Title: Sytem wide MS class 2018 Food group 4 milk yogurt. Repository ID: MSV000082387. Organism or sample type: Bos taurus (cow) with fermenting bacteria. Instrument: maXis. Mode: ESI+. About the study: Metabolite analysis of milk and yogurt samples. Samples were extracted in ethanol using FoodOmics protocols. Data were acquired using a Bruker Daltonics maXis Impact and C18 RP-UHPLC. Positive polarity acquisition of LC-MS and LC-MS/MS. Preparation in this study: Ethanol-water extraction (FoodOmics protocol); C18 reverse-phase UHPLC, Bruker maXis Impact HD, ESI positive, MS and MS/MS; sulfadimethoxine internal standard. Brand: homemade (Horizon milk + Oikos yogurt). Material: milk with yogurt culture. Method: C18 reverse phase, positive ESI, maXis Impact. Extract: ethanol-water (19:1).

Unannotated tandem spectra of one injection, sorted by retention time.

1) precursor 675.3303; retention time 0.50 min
(112.084,15)
(157.106,13)
(163.061,28)
(215.138,19)
(227.100,29)
(241.128,74)
(243.131,16)
(259.093,26)
(269.123,59)
(277.103,14)
(286.153,26)
(362.099,41)
(382.202,16)
(500.283,20)
(511.248,19)
(528.272,20)
(529.262,21)
(546.290,72)
(547.298,16)
(658.307,94)
(659.306,33)
(675.331,1000)

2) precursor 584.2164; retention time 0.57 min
(112.049,31)
(162.052,110)
(163.058,99)
(242.013,172)
(272.069,32)
(353.094,31)
(362.097,195)
(365.106,1000)
(366.110,148)

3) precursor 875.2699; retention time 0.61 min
(272.063,37)
(362.098,1000)
(363.097,108)
(364.095,62)
(365.103,70)
(533.158,140)
(533.653,60)
(534.162,31)

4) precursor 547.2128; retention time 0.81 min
(144.079,34)
(146.060,177)
(147.063,21)
(159.091,49)
(170.062,21)
(188.071,1000)
(189.074,109)
(190.076,23)
(205.097,150)
(206.100,35)
(362.099,20)
(365.103,188)
(366.108,36)
(494.017,22)

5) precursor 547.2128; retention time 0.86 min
(118.061,33)
(144.081,51)
(146.057,109)
(159.091,39)
(188.070,1000)
(189.073,85)
(205.096,244)
(365.106,193)
(366.107,28)

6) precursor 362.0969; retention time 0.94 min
(85.028,710)
(91.040,597)
(97.028,848)
(119.018,272)
(144.980,269)
(145.048,678)
(163.061,646)
(182.031,420)
(189.005,293)
(191.036,1000)
(200.043,353)
(263.058,269)
(279.038,933)
(305.085,378)
(321.048,336)

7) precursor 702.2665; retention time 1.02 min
(145.051,110)
(163.059,250)
(325.114,121)
(362.097,96)
(365.059,39)
(365.106,1000)
(366.110,60)
(644.008,39)

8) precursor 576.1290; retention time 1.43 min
(105.033,101)
(174.022,97)
(180.067,77)
(192.034,233)
(210.043,374)
(218.013,130)
(228.053,201)
(236.022,374)
(254.034,1000)
(255.037,100)
(272.045,294)
(276.999,47)
(327.102,212)
(328.103,55)
(345.111,193)
(353.079,62)
(371.088,118)
(397.071,468)
(398.075,69)
(415.082,791)
(416.085,193)
(453.025,53)

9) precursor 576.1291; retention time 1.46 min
(105.032,114)
(174.022,99)
(192.032,245)
(210.043,341)
(218.010,149)
(228.053,251)
(236.022,542)
(254.033,1000)
(255.038,144)
(272.044,335)
(309.091,58)
(327.100,260)
(345.112,198)
(346.111,57)
(358.063,73)
(371.094,129)
(397.070,372)
(398.073,95)
(415.081,969)
(416.082,248)
(471.037,47)
(510.049,70)

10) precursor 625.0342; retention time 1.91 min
(393.970,29)
(415.973,20)
(455.988,26)
(475.994,28)
(477.989,49)
(540.006,126)
(558.016,45)
(622.029,1000)
(623.031,169)

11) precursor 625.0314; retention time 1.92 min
(393.971,25)
(455.988,23)
(475.994,28)
(477.989,43)
(540.006,117)
(558.016,39)
(622.029,1000)
(623.032,173)

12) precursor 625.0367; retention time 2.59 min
(393.970,25)
(455.987,24)
(475.993,30)
(477.990,41)
(540.005,117)
(558.017,40)
(622.029,1000)
(623.031,167)

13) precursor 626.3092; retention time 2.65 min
(394.972,21)
(476.996,26)
(477.988,27)
(478.995,45)
(540.007,31)
(541.008,112)
(542.009,22)
(559.016,37)
(622.027,64)
(623.032,1000)
(624.035,286)

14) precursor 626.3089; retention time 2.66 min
(289.941,24)
(384.278,24)
(394.975,26)
(456.989,33)
(476.995,26)
(477.992,29)
(478.992,41)
(540.007,33)
(541.009,152)
(542.013,33)
(559.017,39)
(622.030,66)
(623.031,1000)
(624.034,286)

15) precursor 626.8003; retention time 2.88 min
(167.084,34)
(175.119,40)
(241.082,46)
(368.238,46)
(369.136,35)
(385.260,169)
(415.977,46)
(477.998,55)
(513.311,41)
(541.007,92)
(542.015,90)
(559.016,68)
(560.017,37)
(622.024,33)
(623.031,438)
(624.033,1000)
(625.040,114)

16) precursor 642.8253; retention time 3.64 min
(70.065,71)
(86.097,25)
(127.085,48)
(148.060,35)
(155.080,181)
(205.082,96)
(228.135,26)
(241.129,51)
(269.123,35)
(284.124,42)
(286.149,26)
(302.135,1000)
(303.137,162)
(304.140,28)
(371.243,21)
(399.233,34)
(401.204,33)
(500.282,23)
(511.253,38)
(528.278,84)
(629.323,56)
(640.296,46)

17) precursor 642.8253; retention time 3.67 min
(70.065,51)
(86.096,50)
(130.050,25)
(148.057,31)
(155.082,247)
(156.081,30)
(205.079,108)
(227.103,30)
(228.135,27)
(241.138,33)
(269.122,34)
(284.121,29)
(302.135,1000)
(303.139,147)
(371.243,33)
(399.238,43)
(500.281,31)
(528.277,62)
(529.302,33)
(612.291,26)
(629.322,55)
(640.299,35)

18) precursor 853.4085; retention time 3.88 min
(120.082,85)
(129.101,70)
(183.150,1000)
(184.153,120)
(205.096,79)
(211.144,348)
(279.173,73)
(318.182,125)
(415.234,479)
(416.241,106)
(417.240,106)
(484.240,118)
(614.289,73)
(614.797,78)
(646.305,88)
(694.820,115)
(737.362,107)
(737.873,90)
(751.869,177)
(821.405,106)
(821.914,126)
(853.407,957)

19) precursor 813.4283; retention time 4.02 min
(129.068,76)
(155.080,214)
(185.164,97)
(229.118,157)
(247.130,129)
(256.129,132)
(284.125,1000)
(285.124,80)
(369.213,239)
(397.207,300)
(398.209,82)
(442.724,83)
(492.262,71)
(496.277,107)
(625.313,110)
(633.819,241)
(642.352,257)
(643.334,239)
(657.311,85)
(690.361,172)
(690.862,92)
(770.398,76)

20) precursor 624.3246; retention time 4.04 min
(393.971,21)
(475.993,23)
(477.988,41)
(540.006,107)
(558.016,42)
(622.029,1000)

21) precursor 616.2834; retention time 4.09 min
(120.079,289)
(129.101,231)
(153.068,218)
(159.059,168)
(218.095,224)
(283.073,170)
(331.955,168)
(351.957,175)
(376.946,146)
(393.973,160)
(413.978,195)
(415.971,291)
(455.994,256)
(475.995,399)
(477.994,520)
(506.957,146)
(540.006,1000)
(558.013,462)

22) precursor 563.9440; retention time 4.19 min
(70.064,68)
(84.080,39)
(104.054,43)
(118.064,36)
(129.101,97)
(132.078,66)
(143.072,35)
(144.081,38)
(146.059,325)
(159.090,99)
(183.149,616)
(184.150,46)
(188.070,1000)
(189.074,96)
(205.096,173)
(206.100,48)
(211.144,173)
(212.148,32)
(256.097,35)
(268.166,70)
(388.151,37)
(415.240,37)

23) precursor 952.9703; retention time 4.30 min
(86.095,71)
(129.100,86)
(226.118,55)
(243.145,73)
(284.123,82)
(333.063,1000)
(334.064,120)
(354.165,70)
(366.125,68)
(397.210,55)
(616.322,100)
(633.821,72)
(657.316,67)
(694.336,80)
(730.406,53)
(809.906,55)
(824.452,59)
(922.428,169)
(923.444,54)

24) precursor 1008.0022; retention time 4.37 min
(183.149,246)
(205.096,45)
(211.144,271)
(212.103,139)
(212.144,44)
(309.155,32)
(318.181,71)
(325.188,138)
(415.233,406)
(416.237,142)
(422.242,50)
(535.324,79)
(546.273,53)
(800.386,30)
(845.408,40)
(845.913,32)
(905.458,54)
(905.967,51)
(906.456,40)
(950.966,55)
(951.459,43)
(1008.001,1000)

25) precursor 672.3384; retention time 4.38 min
(70.066,52)
(129.103,67)
(146.060,180)
(159.092,208)
(183.149,305)
(184.107,57)
(184.153,44)
(188.070,1000)
(189.074,163)
(195.077,56)
(205.097,373)
(211.142,150)
(212.103,287)
(212.145,48)
(309.158,88)
(318.184,65)
(325.187,146)
(326.189,49)
(394.247,52)
(415.238,68)
(422.240,76)
(535.323,53)

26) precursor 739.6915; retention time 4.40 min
(86.095,96)
(129.102,72)
(146.060,167)
(159.091,164)
(167.079,88)
(183.148,292)
(184.107,81)
(184.154,76)
(188.070,1000)
(189.074,132)
(203.066,96)
(205.097,479)
(211.145,189)
(212.102,584)
(309.154,65)
(318.182,112)
(394.249,66)
(415.233,201)
(416.236,90)
(422.238,89)
(669.325,62)
(678.308,75)

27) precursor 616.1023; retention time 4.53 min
(102.053,308)
(110.070,452)
(120.078,801)
(226.118,219)
(227.104,314)
(231.122,233)
(251.159,242)
(455.989,326)
(476.003,334)
(477.991,467)
(540.005,1000)
(549.649,222)

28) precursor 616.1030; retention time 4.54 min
(86.097,472)
(226.120,500)
(228.132,482)
(231.122,440)
(245.184,358)
(300.163,349)
(351.958,546)
(355.162,372)
(413.976,725)
(422.261,399)
(455.997,376)
(475.996,509)
(477.987,798)
(519.293,445)
(540.006,1000)
(549.985,372)
(558.018,725)
(582.664,372)

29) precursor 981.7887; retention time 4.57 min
(70.067,61)
(138.053,72)
(157.132,88)
(183.147,326)
(184.151,69)
(185.130,102)
(188.069,168)
(204.090,99)
(205.098,174)
(211.143,318)
(212.103,176)
(212.146,65)
(300.192,318)
(301.196,67)
(415.235,1000)
(416.241,200)
(605.252,95)
(680.340,62)
(718.343,120)
(796.350,59)
(826.357,99)
(845.913,66)

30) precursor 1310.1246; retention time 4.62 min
(183.147,69)
(211.143,188)
(318.180,70)
(415.234,623)
(416.236,141)
(490.231,65)
(534.220,102)
(546.273,101)
(587.251,56)
(605.256,262)
(606.263,69)
(647.306,59)
(690.346,169)
(691.349,57)
(700.332,83)
(718.340,473)
(719.344,136)
(929.434,75)
(1102.514,55)
(1103.017,63)
(1139.576,58)
(1310.125,1000)

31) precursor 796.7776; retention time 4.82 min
(86.095,740)
(129.102,666)
(136.075,1000)
(169.133,706)
(183.149,693)
(197.129,623)
(199.107,743)
(209.093,620)
(211.144,583)
(217.135,765)
(227.104,890)
(231.170,926)
(244.166,741)
(245.128,483)
(280.166,770)
(326.170,544)
(393.250,504)
(583.325,508)
(638.350,547)
(680.390,544)
(762.084,526)
(762.411,504)

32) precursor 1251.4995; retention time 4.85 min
(197.128,627)
(296.199,768)
(337.223,518)
(340.163,617)
(365.219,345)
(395.265,493)
(409.245,459)
(453.248,472)
(455.266,335)
(537.302,362)
(638.352,1000)
(639.361,305)
(761.747,307)
(767.415,542)
(767.744,305)
(1032.609,392)
(1142.124,334)
(1142.621,525)
(1143.113,394)
(1150.110,480)
(1150.620,689)
(1151.118,544)

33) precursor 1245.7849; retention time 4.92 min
(197.129,395)
(281.123,297)
(296.197,452)
(299.134,294)
(337.223,644)
(340.162,595)
(365.221,681)
(395.265,372)
(453.246,634)
(583.325,324)
(638.351,788)
(761.743,435)
(762.080,624)
(762.415,492)
(864.456,354)
(1032.609,290)
(1105.946,295)
(1106.278,357)
(1142.116,976)
(1142.612,1000)
(1143.114,882)
(1143.620,538)

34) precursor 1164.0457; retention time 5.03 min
(136.075,314)
(183.150,325)
(184.151,117)
(188.070,211)
(205.096,168)
(211.144,394)
(212.101,195)
(313.151,209)
(318.180,155)
(415.234,1000)
(416.243,189)
(534.219,271)
(547.251,122)
(733.326,120)
(845.404,120)
(876.405,146)
(877.406,139)
(924.419,119)
(951.465,118)
(1059.459,148)
(1158.517,320)
(1159.536,230)

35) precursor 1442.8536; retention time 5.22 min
(136.074,413)
(159.092,269)
(183.149,194)
(211.143,159)
(313.152,321)
(318.182,127)
(415.235,1000)
(416.237,309)
(497.268,121)
(499.231,178)
(534.221,163)
(662.285,129)
(663.300,126)
(825.354,239)
(853.913,107)
(924.417,123)
(925.425,152)
(948.446,124)
(950.959,117)
(951.460,118)
(958.951,108)
(959.459,167)

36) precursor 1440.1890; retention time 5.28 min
(136.074,267)
(159.091,359)
(183.148,269)
(211.144,271)
(212.103,141)
(313.152,200)
(318.183,100)
(415.234,1000)
(416.236,303)
(499.231,143)
(534.218,153)
(546.273,111)
(662.291,181)
(825.357,154)
(826.359,106)
(876.411,120)
(924.425,174)
(947.445,149)
(950.961,270)
(951.463,269)
(951.960,148)
(1038.021,104)

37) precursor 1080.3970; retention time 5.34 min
(120.079,686)
(136.076,1000)
(169.135,450)
(183.149,258)
(197.128,406)
(211.144,326)
(216.097,252)
(217.134,448)
(226.118,379)
(231.170,412)
(245.128,355)
(278.150,264)
(292.128,263)
(296.162,252)
(328.164,346)
(354.215,263)
(395.227,566)
(421.173,281)
(441.307,330)
(526.268,299)
(730.951,271)
(742.372,293)

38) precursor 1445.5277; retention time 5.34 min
(136.075,359)
(183.147,259)
(197.127,254)
(211.143,362)
(217.133,347)
(226.154,371)
(231.170,465)
(245.128,353)
(277.088,314)
(292.129,300)
(415.235,344)
(441.308,716)
(615.874,363)
(714.380,268)
(730.952,1000)
(731.454,792)
(731.959,419)
(795.473,274)
(1094.669,451)
(1095.674,251)
(1151.693,849)
(1152.695,507)

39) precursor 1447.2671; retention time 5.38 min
(136.075,316)
(169.134,332)
(183.148,311)
(197.127,319)
(211.144,352)
(217.133,545)
(226.154,424)
(231.170,477)
(233.096,404)
(245.128,396)
(261.091,305)
(441.309,535)
(672.413,331)
(730.953,1000)
(731.453,737)
(731.955,442)
(893.421,323)
(1094.672,448)
(1095.678,325)
(1151.694,792)
(1152.696,586)
(1218.588,332)

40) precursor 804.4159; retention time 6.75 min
(122.058,50)
(152.070,241)
(184.072,127)
(188.093,79)
(220.035,73)
(294.070,51)
(339.291,761)
(340.294,219)
(350.143,57)
(480.310,67)
(540.310,207)
(541.307,98)
(558.320,1000)
(559.323,239)
(588.327,129)
(589.334,59)
(606.345,153)
(768.385,121)
(786.403,75)
(804.411,102)

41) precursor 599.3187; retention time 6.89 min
(98.983,48)
(109.101,21)
(121.101,23)
(123.123,23)
(135.116,43)
(155.008,186)
(173.020,54)
(261.039,37)
(265.254,47)
(335.076,38)
(339.290,1000)
(340.293,258)
(341.296,50)

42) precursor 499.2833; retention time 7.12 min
(104.107,40)
(120.965,52)
(172.952,38)
(176.990,47)
(184.073,208)
(190.963,42)
(195.002,129)
(339.289,414)
(340.296,60)
(379.277,56)
(441.242,147)
(459.249,1000)
(460.252,166)
(475.212,301)
(476.223,53)
(496.337,45)

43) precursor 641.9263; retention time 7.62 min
(89.059,867)
(133.085,790)
(144.073,451)
(166.087,399)
(177.112,1000)
(221.138,420)
(289.160,371)
(333.187,661)
(339.219,535)
(419.220,332)
(463.244,409)
(639.420,318)

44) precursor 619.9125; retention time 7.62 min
(133.083,36)
(177.112,54)
(289.942,38)
(291.937,48)
(329.955,38)
(331.953,99)
(351.958,66)
(353.953,55)
(373.963,34)
(393.970,179)
(413.976,100)
(415.973,125)
(455.988,159)
(457.983,42)
(475.993,171)
(477.989,354)
(478.991,41)
(494.006,31)
(540.006,1000)
(541.010,110)
(558.019,311)
(559.017,44)

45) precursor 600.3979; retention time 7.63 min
(89.058,582)
(102.066,150)
(124.079,148)
(133.086,1000)
(144.077,282)
(177.113,727)
(221.138,341)
(289.162,304)
(333.188,419)
(357.226,169)
(375.199,147)
(377.213,141)
(487.275,173)
(597.368,566)
(597.871,395)
(598.383,156)

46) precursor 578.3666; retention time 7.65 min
(85.099,13)
(133.084,42)
(144.077,14)
(166.090,13)
(177.111,25)
(207.054,14)
(221.140,20)
(333.189,18)
(575.356,60)
(575.418,14)
(575.855,33)
(576.358,12)
(576.426,15)
(578.366,1000)

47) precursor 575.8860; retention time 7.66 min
(89.058,1000)
(133.085,673)
(177.113,554)
(188.101,369)
(289.161,392)
(333.185,342)

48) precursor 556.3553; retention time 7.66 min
(133.084,54)
(285.175,19)
(303.182,22)
(333.185,20)
(553.340,51)
(553.840,48)
(556.352,1000)

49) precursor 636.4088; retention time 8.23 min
(124.081,25)
(133.085,34)
(377.210,24)
(633.393,30)
(636.407,1000)

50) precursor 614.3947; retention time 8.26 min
(133.087,30)
(367.247,26)
(614.393,1000)

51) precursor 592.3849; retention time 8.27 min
(133.088,29)
(144.076,22)
(184.074,204)
(367.240,35)
(592.378,1000)

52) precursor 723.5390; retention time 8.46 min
(353.264,47)
(365.110,71)
(365.266,213)
(366.269,41)
(379.281,75)
(380.279,40)
(393.261,1000)
(394.264,257)
(395.269,55)
(721.507,664)

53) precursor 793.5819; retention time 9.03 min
(184.073,125)
(185.078,28)
(395.277,372)
(396.280,87)
(421.292,1000)
(422.296,309)
(423.297,42)
(605.548,48)
(606.553,27)

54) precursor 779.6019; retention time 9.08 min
(365.106,41)
(381.298,130)
(382.301,23)
(421.292,1000)
(422.296,283)
(423.302,42)

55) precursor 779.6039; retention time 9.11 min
(184.072,54)
(365.104,52)
(381.297,201)
(382.306,42)
(421.293,1000)
(422.295,317)
(423.291,45)

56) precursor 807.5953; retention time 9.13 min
(184.071,52)
(365.109,62)
(406.330,45)
(409.293,733)
(410.296,207)
(421.294,1000)
(422.298,227)
(423.307,46)

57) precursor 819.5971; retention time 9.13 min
(184.073,356)
(185.077,46)
(421.293,1000)
(422.295,289)

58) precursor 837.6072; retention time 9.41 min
(243.155,71)
(264.269,86)
(265.270,37)
(327.251,46)
(349.236,56)
(423.310,318)
(424.311,95)
(435.307,117)
(436.304,30)
(437.288,1000)
(438.293,313)
(439.295,61)
(492.477,36)

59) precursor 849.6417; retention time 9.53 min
(365.106,28)
(423.310,427)
(424.313,96)
(449.260,31)
(449.325,1000)
(450.327,290)
(451.334,66)

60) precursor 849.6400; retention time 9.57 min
(365.106,71)
(423.306,377)
(424.316,102)
(449.324,1000)
(450.326,286)
(451.334,46)

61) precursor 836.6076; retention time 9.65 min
(238.253,59)
(256.264,260)
(274.274,96)
(365.108,41)
(449.328,73)
(476.478,36)
(477.487,30)
(494.495,1000)
(495.496,313)
(496.503,73)
(512.505,576)
(513.506,228)
(514.513,48)

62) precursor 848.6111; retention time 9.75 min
(184.074,39)
(236.239,35)
(238.252,117)
(250.252,1000)
(251.255,100)
(252.259,37)
(264.269,119)
(268.265,177)
(269.259,42)
(365.106,47)
(437.324,39)
(476.492,67)
(488.486,175)
(489.483,43)
(490.490,34)
(506.493,817)
(507.498,244)
(508.502,36)
(661.617,34)
(668.550,67)
(830.602,103)
(831.601,94)

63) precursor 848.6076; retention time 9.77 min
(184.073,44)
(238.252,112)
(250.254,1000)
(251.255,154)
(264.270,52)
(268.262,179)
(365.111,41)
(488.487,181)
(489.480,66)
(490.499,45)
(506.492,587)
(507.495,212)
(508.500,70)
(668.539,43)
(830.608,129)
(831.598,53)
